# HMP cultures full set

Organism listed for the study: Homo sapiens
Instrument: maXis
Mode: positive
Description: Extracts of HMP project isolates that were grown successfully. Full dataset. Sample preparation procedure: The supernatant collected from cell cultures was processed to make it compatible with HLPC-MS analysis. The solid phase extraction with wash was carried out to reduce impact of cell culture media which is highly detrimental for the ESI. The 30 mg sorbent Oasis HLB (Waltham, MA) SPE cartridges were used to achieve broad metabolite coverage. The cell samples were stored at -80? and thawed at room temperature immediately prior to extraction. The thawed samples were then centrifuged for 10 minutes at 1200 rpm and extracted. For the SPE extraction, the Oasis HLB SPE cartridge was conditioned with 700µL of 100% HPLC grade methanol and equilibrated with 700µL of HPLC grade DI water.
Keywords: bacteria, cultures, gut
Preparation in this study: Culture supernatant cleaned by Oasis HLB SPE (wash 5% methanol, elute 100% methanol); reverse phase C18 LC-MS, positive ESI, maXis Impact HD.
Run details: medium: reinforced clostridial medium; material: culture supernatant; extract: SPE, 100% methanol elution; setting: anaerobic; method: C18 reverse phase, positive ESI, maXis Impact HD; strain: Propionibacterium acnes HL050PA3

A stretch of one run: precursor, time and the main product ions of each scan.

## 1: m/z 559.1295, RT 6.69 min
top [over 50%]: 559.1290
low [up to 5%]: 164.9861	166.9779	167.9795	190.9963	209.0070	216.0222	223.0676	225.0635	226.0522	227.0155	227.0339	266.0219	268.9891	287.0051	299.0856	300.0806	301.2220	355.0725	356.0698	357.0700	359.0626	372.0991	373.0977	374.1101	423.2368	536.9171	547.6599

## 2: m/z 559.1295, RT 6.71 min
top [over 50%]: 559.1293
mid [5 to 20%]: 115.0367	115.0724	160.9409	196.0225	225.0421	232.9659	285.0046	301.2189	382.7211	444.2649
low [up to 5%]: 110.0704	195.0758	232.8469	246.0707	268.8996	299.0952	300.2861	301.0533	328.8732	337.0294	371.1418	375.0806	380.9545	396.2074	450.7270	456.7623	552.7695

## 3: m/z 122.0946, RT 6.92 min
top [over 50%]: 105.0685
high [20 to 50%]: 122.0961
mid [5 to 20%]: 118.5181
low [up to 5%]: 106.3729

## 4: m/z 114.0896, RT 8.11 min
top [over 50%]: 114.0905
mid [5 to 20%]: 79.0513	80.0516	91.9626	96.0878

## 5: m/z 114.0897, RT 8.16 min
top [over 50%]: 114.0898
mid [5 to 20%]: 89.9989	96.0407	99.0095	100.0021
low [up to 5%]: 87.0275

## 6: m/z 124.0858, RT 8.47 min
top [over 50%]: 124.0847
mid [5 to 20%]: 123.0889
low [up to 5%]: 123.9589	124.1227

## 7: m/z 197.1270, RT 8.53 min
top [over 50%]: 197.1257
mid [5 to 20%]: 84.0409	138.0911	173.1169	174.9588
low [up to 5%]: 155.0803

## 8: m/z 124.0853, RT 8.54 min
top [over 50%]: 124.0849
mid [5 to 20%]: 80.0414
low [up to 5%]: 84.0562

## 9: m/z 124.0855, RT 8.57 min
top [over 50%]: 124.0854
mid [5 to 20%]: 123.0896
low [up to 5%]: 123.0569

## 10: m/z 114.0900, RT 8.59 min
top [over 50%]: 114.0900
mid [5 to 20%]: 81.0589	81.9942	97.0866	109.0109
low [up to 5%]: 90.0003	91.0009	96.0725	102.9441	108.0062

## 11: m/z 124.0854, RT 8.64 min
top [over 50%]: 124.0853
mid [5 to 20%]: 115.9609
low [up to 5%]: 82.0674	83.0604	106.0484	106.0752	108.0827

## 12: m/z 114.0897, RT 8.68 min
top [over 50%]: 114.0900
mid [5 to 20%]: 90.0005	92.9429	99.5057	101.5013	111.5128

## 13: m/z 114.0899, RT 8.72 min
top [over 50%]: 114.0900
mid [5 to 20%]: 96.0791	97.0596
low [up to 5%]: 92.9469

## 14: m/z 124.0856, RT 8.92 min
top [over 50%]: 124.0859
low [up to 5%]: 83.0588	106.0702

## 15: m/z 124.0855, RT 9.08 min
top [over 50%]: 124.0863
mid [5 to 20%]: 83.0595
low [up to 5%]: 101.9406	106.0607

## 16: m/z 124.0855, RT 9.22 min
top [over 50%]: 124.0846
mid [5 to 20%]: 83.0592
low [up to 5%]: 107.0595

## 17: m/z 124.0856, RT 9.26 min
top [over 50%]: 124.0860
mid [5 to 20%]: 98.0929	106.0684

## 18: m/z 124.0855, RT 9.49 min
top [over 50%]: 124.0856
mid [5 to 20%]: 106.0731
low [up to 5%]: 83.0594	84.0431

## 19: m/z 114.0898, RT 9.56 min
top [over 50%]: 114.0908
mid [5 to 20%]: 91.0018	92.9513	96.0816

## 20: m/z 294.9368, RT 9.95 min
top [over 50%]: 90.9754	158.9619
high [20 to 50%]: 226.9487
mid [5 to 20%]: 80.9449	82.9430	147.0800	154.9860	159.9611	161.0556	170.9620	172.0899	177.0912	191.0812	212.1216	218.1108	225.0318	237.2547	247.1981	254.2821	254.9837	255.1892	293.1292	293.2400

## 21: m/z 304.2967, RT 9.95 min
top [over 50%]: 91.0522	304.2979
mid [5 to 20%]: 80.0495	92.0555	96.9208	137.0678	212.2327	213.2463	242.8437	302.2724	302.3073

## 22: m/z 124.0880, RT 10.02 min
top [over 50%]: 124.0883
mid [5 to 20%]: 82.0651	115.9627
low [up to 5%]: 83.0601	84.0424

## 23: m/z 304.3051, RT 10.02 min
top [over 50%]: 304.3057
high [20 to 50%]: 91.0540
mid [5 to 20%]: 90.9759	212.2399	302.2855	302.3128
low [up to 5%]: 92.0544	159.0789	163.9653	196.9428	198.8658	209.8769	212.9165	216.9030	234.8961	253.8796	256.8659	263.8967	286.0334	301.8927
